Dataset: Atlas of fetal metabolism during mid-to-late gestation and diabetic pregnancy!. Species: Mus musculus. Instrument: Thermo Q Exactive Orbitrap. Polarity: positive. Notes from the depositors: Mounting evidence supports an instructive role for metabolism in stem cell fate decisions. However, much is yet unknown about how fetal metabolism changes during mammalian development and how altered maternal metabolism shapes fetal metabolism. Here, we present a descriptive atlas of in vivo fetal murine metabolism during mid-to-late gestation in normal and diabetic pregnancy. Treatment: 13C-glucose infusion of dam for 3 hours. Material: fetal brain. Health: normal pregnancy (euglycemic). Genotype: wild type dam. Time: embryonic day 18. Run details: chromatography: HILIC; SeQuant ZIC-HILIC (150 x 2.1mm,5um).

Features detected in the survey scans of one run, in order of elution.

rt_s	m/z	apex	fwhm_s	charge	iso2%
215	346.0727	4.0e4	45	-	-
215	311.1264	2.7e4	48	-	-
215	454.1904	2.3e4	42	-	-
215	218.0848	2.3e4	45	-	-
215	231.1431	1.9e4	145	-	-
215	416.0272	1.9e4	120	-	-
215	480.2303	1.9e4	42	-	-
215	221.0587	1.8e4	45	-	-
215	219.0886	1.6e4	29	-	-
215	238.1798	1.4e4	91	-	-
215	345.0765	1.2e4	39	-	-
215	231.0840	1.2e4	23	-	-
215	173.1169	1.1e4	26	-	-
215	306.1804	1.0e4	29	-	-
215	249.1953	8.6e3	22	-	-
215	283.1130	8.4e3	26	-	-
219	246.1139	1.7e5	45	1	-
219	184.0967	1.7e5	55	-	-
219	324.0910	1.3e5	48	1	-
219	256.1651	1.2e5	166	-	-
219	217.0819	8.0e4	48	-	-
219	139.0501	7.7e4	41	-	-
219	114.0541	5.0e4	54	-	-
219	220.1445	4.7e4	39	-	-
219	98.0234	4.2e4	25	-	-
219	126.0662	3.6e4	45	-	-
219	245.1181	3.5e4	42	-	-
219	220.0939	3.4e4	55	-	-
219	220.1384	2.9e4	45	-	-
219	175.1077	2.6e4	54	-	-
219	227.1021	2.0e4	90	-	-
219	180.1017	1.5e4	136	-	-
219	227.1999	1.4e4	32	-	-
219	424.0500	1.4e4	35	-	-
219	171.0998	1.4e4	29	-	-
219	251.1600	1.3e4	29	-	-
219	235.1691	1.3e4	59	-	-
219	469.1953	1.3e4	22	-	-
219	388.1955	1.1e4	19	-	-
219	137.1324	9.3e3	19	-	-
